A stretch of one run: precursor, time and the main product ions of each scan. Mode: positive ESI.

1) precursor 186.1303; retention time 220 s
186.1285:100 163.1145:82 181.1275:39 127.0945:15 164.1129:12 138.9926:10 103.0690:8 159.0061:8 99.0604:6 183.1268:6

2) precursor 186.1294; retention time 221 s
163.1130:100 186.1300:86 181.1244:41 164.1154:15 169.1220:11 99.0669:9 95.0145:7 127.0907:6 162.0058:6 146.9636:6

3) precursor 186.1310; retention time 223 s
163.1153:100 186.1315:82 181.1288:38 164.1141:21 145.1006:9 146.1129:7 182.1301:7 162.1093:6 79.0242:6 169.1000:5

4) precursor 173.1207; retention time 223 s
150.0173:100 131.9329:49 131.0636:36 152.1838:15 90.9001:14

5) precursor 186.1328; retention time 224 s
163.1147:100 186.1302:77 181.1231:21 182.1251:13 164.1202:7 169.1246:6 79.0182:5 167.1084:5 180.0204:4 115.0576:4

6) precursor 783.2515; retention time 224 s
783.2479:100 586.0518:12 659.2583:12 181.0495:11 605.1782:11 323.1859:11 411.1314:11 233.0865:10 381.0784:10 336.1206:9

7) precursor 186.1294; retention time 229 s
186.1313:100 163.1143:74 181.1267:39 164.1132:9 93.0422:8 127.0914:8 125.0599:6 75.0282:6 115.0590:6 98.9849:5

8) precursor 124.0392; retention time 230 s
124.0354:100 124.0882:69 123.0776:8

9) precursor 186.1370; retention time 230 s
163.1149:100 181.1259:31 164.1170:15 181.9534:10 182.1276:9 107.0589:9 161.1018:8 145.1016:7 181.0947:6 119.0522:5

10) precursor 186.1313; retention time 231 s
186.1291:100 163.1140:71 181.1264:35 145.1015:11 164.1132:9 182.1317:9 176.0204:5 77.0428:4 79.0160:3 75.0329:3

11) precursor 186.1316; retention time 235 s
163.1144:100 186.1308:67 181.1237:29 145.1041:16 164.1182:14 126.9825:6 121.0668:5 95.0121:4 128.0963:4 169.0882:3

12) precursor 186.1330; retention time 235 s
186.1304:100 163.1146:85 181.1219:30 99.0594:11 164.1134:11 182.1272:11 145.1043:11 123.0878:7 107.0538:6 127.0939:6

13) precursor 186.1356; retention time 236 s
163.1136:100 181.1234:30 164.1148:20 127.0912:15 75.0268:8 79.0164:8 145.0998:7 146.1037:6 99.0615:6 97.0259:5

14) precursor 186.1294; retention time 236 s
163.1135:100 186.1302:92 181.1226:36 164.1139:19 182.1290:7 145.1035:7 93.0359:6 127.0914:4 99.0625:4 108.0516:3

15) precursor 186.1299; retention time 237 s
163.1126:100 186.1312:89 181.1240:37 145.1030:15 164.1167:13 99.0606:9 135.0784:8 127.0910:6 168.9730:4 93.0364:4

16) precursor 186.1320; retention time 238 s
163.1140:100 186.1303:92 181.1266:47 127.0963:11 164.1132:9 145.0990:8 79.0200:6 94.0337:5 121.1035:5 181.9553:5

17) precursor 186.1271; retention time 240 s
163.1148:100 181.1237:44 145.1029:16 127.0917:12 146.1029:5 85.1032:4 164.1189:4 97.0328:4 167.1093:4 121.0688:3

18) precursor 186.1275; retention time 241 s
163.1143:100 186.1295:57 181.1234:23 145.1031:13 79.0228:12 127.0910:8 164.1194:6 99.0602:6 141.1053:5 182.1250:4

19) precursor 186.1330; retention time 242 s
186.1311:100 163.1144:97 181.1256:69 145.1039:24 127.0952:14 164.1173:11 146.1077:9 169.1907:8 180.0135:7 165.1174:6

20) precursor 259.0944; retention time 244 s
259.0970:100 125.0948:23 213.1175:21 257.2400:21 217.0440:18 194.1245:18 225.1544:18 254.0024:15 236.9112:14

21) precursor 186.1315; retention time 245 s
163.1131:100 186.1301:57 181.1257:43 145.1039:29 164.1139:15 128.1087:7 97.0508:7 182.1309:6 95.0193:5 165.1207:4

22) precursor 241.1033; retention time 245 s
223.0415:100 203.0054:97 136.8944:91 165.1207:90 153.0907:52 173.0001:52 152.9862:48 197.1238:17

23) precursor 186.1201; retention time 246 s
163.1145:100 181.1226:26 164.1161:20 182.1267:9 145.1057:7 163.1471:7 159.0117:7 146.9577:6 117.0758:6 163.9373:6

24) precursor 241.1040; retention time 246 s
241.1045:100 95.0885:35 195.1000:26 185.1604:23 138.9869:18 179.1412:18 219.0313:11 169.1929:5

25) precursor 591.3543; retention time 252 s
278.1903:100 279.1912:12 101.0586:8 163.0760:8 233.1344:8 507.9964:7 327.2042:7 112.9956:7 171.1008:7 195.0999:7

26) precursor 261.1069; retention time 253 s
261.1081:100 254.9549:11 214.2122:11 111.0825:8 215.0365:4 184.8412:4

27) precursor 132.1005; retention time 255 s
132.0998:100 86.0955:61

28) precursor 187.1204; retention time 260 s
187.1169:100 163.1158:58 170.1173:30 181.1252:30 182.1263:30 99.0608:23 121.0693:23 169.0817:19 185.1031:9

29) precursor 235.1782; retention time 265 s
235.1780:100 95.0469:14 194.9776:8 86.0954:7

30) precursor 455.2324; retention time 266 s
411.1909:100 228.1517:93 267.1136:84 313.2181:83 365.1221:73 245.1479:67 438.9711:61 345.0320:60 155.1064:59 372.2471:56

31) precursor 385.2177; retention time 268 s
385.2173:100 182.1258:11 105.0694:11 351.2298:11 327.2000:10 270.1718:10 383.2321:9 107.0128:9 361.2485:9 190.1635:8

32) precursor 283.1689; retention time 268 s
107.0496:100 151.0786:35 265.1847:34 115.0806:33 265.1636:33 175.0337:31 131.1067:24 200.9652:19 207.1402:18 189.1251:17

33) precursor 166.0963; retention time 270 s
166.0982:100 143.9995:17 83.0613:16 84.9596:16 124.0905:13 162.0059:10

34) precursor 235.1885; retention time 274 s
125.0330:100 137.0917:80 210.9599:76 193.1425:71 179.0716:58

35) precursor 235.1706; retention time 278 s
215.0060:100 125.0324:80 217.1490:80 189.1652:77 229.9977:59 217.9767:38

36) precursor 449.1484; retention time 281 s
449.1512:100 393.0815:96 267.0146:23 447.2155:23 433.2893:20 208.0918:18 245.1460:18 279.1499:18 394.0822:18 339.1903:17

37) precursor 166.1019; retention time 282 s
162.0072:100 124.0873:39 143.9993:18

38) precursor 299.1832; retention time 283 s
299.1826:100 257.2404:53 97.1043:27 240.2345:20 198.0470:18 259.1642:18 212.0773:17 109.1007:17 107.0464:14 276.0703:14

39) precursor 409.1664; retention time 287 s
122.1051:100 258.0378:73 101.0596:64 213.0992:64 229.1334:56 186.1141:51 204.0419:50 325.0539:44 374.1996:43 407.2440:43

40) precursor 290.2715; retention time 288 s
290.2689:100 242.2461:26 288.2469:23 235.2030:21 150.9938:16 288.2979:15 180.0688:14 254.2496:13 261.9653:11 206.1460:9

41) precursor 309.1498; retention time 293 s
309.1529:100 162.0743:17 190.0980:15 178.0727:14 179.0824:13 185.0629:13 266.1057:13 237.0763:11 156.0908:11 252.1364:11

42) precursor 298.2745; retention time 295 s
280.2603:100 298.2711:64 125.0337:14 163.1484:12 139.1529:10 191.1885:9 163.0160:8 257.2389:8 281.2678:7 103.0487:7

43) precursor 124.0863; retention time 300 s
124.0851:100 124.0354:28 123.0892:26 124.2844:4

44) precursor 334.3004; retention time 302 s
316.2871:100 288.0685:62 299.2166:52 95.0498:46 173.1143:44 298.2754:40 115.1109:39 301.1406:39 318.2956:39 325.1390:39

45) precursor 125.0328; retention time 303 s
84.9595:100 102.9717:57 125.0366:49 120.9761:10

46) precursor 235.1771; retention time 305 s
235.1791:100 86.0951:42 151.0722:20 208.0028:19 194.9812:17 151.0915:12

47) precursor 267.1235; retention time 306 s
119.0494:100 113.0609:30 251.1282:30 209.0714:27 250.1114:27 165.0237:24 121.0989:23 85.0645:22 172.9592:20 232.1616:20

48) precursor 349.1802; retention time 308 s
181.0852:100 202.0948:97 197.0935:96 312.9616:75 284.1596:73 217.1403:62 247.9188:56 216.0498:22

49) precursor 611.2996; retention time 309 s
611.3055:100 239.1456:29 437.2184:22 423.1979:19 399.2569:17 249.1018:16 425.2299:14 536.9012:12 387.2109:12 529.7845:11

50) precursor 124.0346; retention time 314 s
124.0370:100 113.9650:28 84.9951:13

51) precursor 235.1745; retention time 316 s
235.1776:100 194.9456:29 229.9707:25 86.1003:23 121.1019:19 131.9756:13 150.1091:11 213.1425:10 225.0688:5 136.0063:5

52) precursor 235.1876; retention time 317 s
136.0987:100 120.0527:97 161.0017:87 229.9958:79 86.0944:75 192.9869:65 181.1362:22

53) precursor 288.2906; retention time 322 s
270.2734:100 271.1828:44 252.2634:37 269.1936:28 253.2800:23 271.1419:23 271.2707:17

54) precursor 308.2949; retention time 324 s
308.2990:100 279.3013:18 123.1226:18 289.1860:16 175.1091:15 211.1357:13 226.2197:12 223.1166:11 227.2300:7 227.2022:5

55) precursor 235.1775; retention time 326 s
179.0413:100 145.1303:79 217.1195:62

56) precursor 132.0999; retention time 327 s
132.1018:100 86.0966:58 87.0948:13 115.0419:10

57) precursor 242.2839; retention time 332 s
242.2849:100 241.1528:18 241.0972:16 241.2504:9

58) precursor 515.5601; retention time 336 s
258.2797:100 259.2920:19 191.1092:12 255.1330:11 512.4029:10 467.3463:9 397.0275:9 307.2199:9 269.1842:8 209.0844:8

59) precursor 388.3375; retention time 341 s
269.2419:100 249.1104:34 386.3280:27 329.0840:22 132.1013:20 348.9915:19 229.1073:19 105.0712:18 159.9729:16 191.1021:16

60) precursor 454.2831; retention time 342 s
255.2312:100 454.2797:52 335.1126:21 256.2374:20 319.1498:18 263.9969:15 404.9797:12 244.0850:11 407.1527:8

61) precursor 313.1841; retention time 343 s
313.1802:100 91.0540:49 296.2973:49 297.3065:32 201.0633:28 266.2906:28 185.0215:22 215.0362:21 223.1664:18 269.2567:18

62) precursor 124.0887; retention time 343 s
124.0863:100 124.0404:29 123.0878:10

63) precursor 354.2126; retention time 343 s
331.1906:100 313.1782:74 331.3044:66 314.1826:44 313.2928:41 91.0557:34 143.1142:28 332.3118:24 315.1788:20 314.2904:19

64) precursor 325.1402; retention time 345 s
325.1411:100 113.0634:38 125.1381:25 309.2243:19 173.1284:19 323.2219:15 167.1350:14 323.1452:14 209.0729:9 307.2451:8

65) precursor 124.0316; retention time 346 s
124.0866:100 124.0370:21 123.0554:5

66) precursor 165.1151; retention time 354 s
120.0784:100 165.1129:88 124.0905:58 151.0988:28 125.9853:17

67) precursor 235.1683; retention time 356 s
235.1671:100 179.1066:25 86.0965:16 192.9465:16 135.0854:15 229.9899:8

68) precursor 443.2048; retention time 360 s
443.2042:100 301.1362:21 380.2375:15 425.2622:15 297.1525:14 385.2905:13 441.3137:11 364.2695:11 395.2019:11 405.1776:11

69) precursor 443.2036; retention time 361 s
443.2046:100 99.0401:15 94.0749:12 201.1291:11 129.0497:11 251.1250:10 406.1791:9 325.1926:9 349.2609:8 283.2541:8

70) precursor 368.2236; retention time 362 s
345.2124:100 327.1971:19 363.2127:13 334.2609:13 345.1812:12 334.2096:11 328.2050:10 309.1870:10 166.0778:9 270.0596:9

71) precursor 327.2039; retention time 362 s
310.3094:100 327.2054:44 159.0100:23 291.2818:15 292.2904:13 311.3112:12 95.0851:12 105.0665:12 177.1097:11 280.2995:11

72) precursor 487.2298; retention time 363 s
487.2335:100 419.1819:33 442.1953:26 437.2116:19 228.8707:15 167.1136:12 151.0810:12 189.0495:12 373.1883:11 277.0992:9

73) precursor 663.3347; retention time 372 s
663.3364:100 543.4023:13 309.2797:7 265.1059:6 331.1812:5 544.3935:4 134.0867:4 318.1779:4 124.9862:4 221.1344:3

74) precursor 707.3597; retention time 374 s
707.3622:100 587.4226:7 227.1270:5 607.4348:5 361.2016:4 704.4386:4 239.0884:4 588.4215:4 221.1376:4 519.3227:4

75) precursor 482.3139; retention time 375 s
283.2625:100 482.3153:83 284.2686:17 402.3615:7 310.2798:4 164.1260:4 157.0466:4 260.1805:4 137.0588:3 277.1383:3

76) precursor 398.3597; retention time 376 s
309.2773:100 296.2938:32 310.2807:30 201.1850:15 269.0843:14 229.9144:13 361.2748:12 311.2883:11 167.0876:10 211.1071:10

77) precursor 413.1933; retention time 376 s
297.2770:100 413.1883:81 395.1936:22 368.9473:19 284.1409:17 411.2111:17 353.2151:16 379.1961:16 281.1253:16 310.3001:15

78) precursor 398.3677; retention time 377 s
309.2780:100 398.3638:69 310.2762:22 309.1376:19 135.1141:18 118.0845:17 362.0735:16 271.2550:15 382.3387:13 296.2979:13

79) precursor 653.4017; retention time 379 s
653.3962:100 184.0754:55 371.2487:27 173.1217:24 177.1105:22 281.1896:18 178.0506:17 133.0455:16 329.1980:16 212.0990:16

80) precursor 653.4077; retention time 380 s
184.0736:100 179.1041:25 177.1122:24 181.1260:24 201.1221:24 497.3330:24 191.1037:23 358.2709:20 125.0942:19 295.1623:19

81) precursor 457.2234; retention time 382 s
457.2176:100 97.0650:15 309.2925:12 267.1900:11 404.1851:11 269.1940:9 179.0645:9 267.1338:9 419.2055:9 135.1175:9

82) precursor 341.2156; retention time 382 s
341.2156:100 325.2210:40 91.0533:39 163.0712:38 339.1955:34 183.0621:32 189.1265:32 189.0861:29 323.2052:29 297.1653:25

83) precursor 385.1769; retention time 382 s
385.1819:100 171.0094:45 366.2695:31 365.2056:30 342.2160:23 324.3324:17 297.2806:16 361.2506:15 324.3196:12

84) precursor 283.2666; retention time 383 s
265.2486:100 247.2412:44 97.1041:36 171.1343:28 129.0903:23 209.1858:22 143.1115:21 151.1478:21 223.1342:19 121.0982:19

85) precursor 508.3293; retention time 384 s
508.3303:100 309.2755:55 310.2817:29 105.0676:16 179.0276:14 169.0356:14 505.4368:13 433.1815:12 323.2549:11 269.1013:11

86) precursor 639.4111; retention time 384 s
639.4113:100 324.2548:20 107.0833:16 514.9665:15 357.2290:14 211.1149:14 277.1510:13 216.9889:13 173.0791:12 231.1674:12

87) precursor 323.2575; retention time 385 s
323.2548:100 149.0291:17 265.2515:17 191.1750:15 292.9290:11 303.2416:10 269.1515:9 137.1340:9 283.2545:7 247.2391:6

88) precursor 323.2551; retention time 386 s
323.2557:100 283.2582:22 265.2479:19 177.1702:12 95.0910:12 99.0879:10 240.0981:9 214.0739:9 305.2330:8 151.0936:6

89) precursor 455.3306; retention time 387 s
455.3347:100 155.1440:12 377.3237:12 101.0632:9 335.2994:9 414.2263:9 121.0642:8 145.1046:8 353.1878:8 195.1229:8

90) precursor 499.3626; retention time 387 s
499.3591:100 421.3524:37 239.1514:20 422.3495:13 210.0958:12 353.1764:10 496.3275:10 133.0807:9 165.0913:9 359.2010:9

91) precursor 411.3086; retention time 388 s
411.3072:100 309.2813:12 189.1654:8 274.0875:7 145.1012:6 237.1644:6 281.1616:6 353.1770:5 142.9352:5 331.2189:4

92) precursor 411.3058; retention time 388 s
411.3066:100 309.2725:14 268.0399:12 397.2856:12 386.2282:11 215.1539:10 353.1665:10 157.1008:10 142.9382:9 310.2746:7

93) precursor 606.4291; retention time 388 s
606.4276:100 335.2576:38 219.1375:32 281.2374:32 435.3223:31 295.2260:30 194.0315:28 165.1731:28 387.1530:27 589.4142:26

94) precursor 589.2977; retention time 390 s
589.2973:100 469.3459:16 133.0851:8 485.3370:7 283.1202:7 241.1014:6 211.0390:6 324.1546:6 279.1199:5 183.1189:5

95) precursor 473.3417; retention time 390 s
473.3429:100 311.2942:10 225.0227:6 168.0378:6 117.0902:6 455.3520:6 297.1683:5 145.0845:5 285.1243:5 471.3229:5

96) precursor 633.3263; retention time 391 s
633.3237:100 513.3773:19 175.1194:5 405.1642:5 515.3865:5 285.1348:4 448.2038:4 427.3147:4 554.4705:4 278.1429:4

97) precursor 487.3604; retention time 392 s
487.3585:100 192.0955:19 137.0633:19 450.4909:16 217.1243:16 457.3234:16 449.3417:15 161.1336:14 345.2432:14 181.1296:14

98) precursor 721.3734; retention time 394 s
721.3764:100 601.4343:11 269.2446:6 602.4169:6 619.4387:6 117.0897:6 411.2295:4 687.4552:4 228.1510:4 559.2863:4

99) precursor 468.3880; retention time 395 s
451.3613:100 468.3943:74 452.3627:48 177.1071:21 133.0840:17 257.2473:16 180.1098:12 239.1581:11 301.2690:11 178.9895:10

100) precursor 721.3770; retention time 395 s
721.3776:100 641.4772:12 355.0970:11 277.1674:9 601.4196:9 177.1136:8 373.2095:8 377.2662:8 373.1524:8 511.3558:8

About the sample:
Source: Homo sapiens
Instrument: maXis
Study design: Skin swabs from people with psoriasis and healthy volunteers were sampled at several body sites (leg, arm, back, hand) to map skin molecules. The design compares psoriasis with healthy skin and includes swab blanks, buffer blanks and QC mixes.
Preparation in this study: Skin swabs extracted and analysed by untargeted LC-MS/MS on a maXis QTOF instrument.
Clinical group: psoriasis
Material: skin swab
Dataset: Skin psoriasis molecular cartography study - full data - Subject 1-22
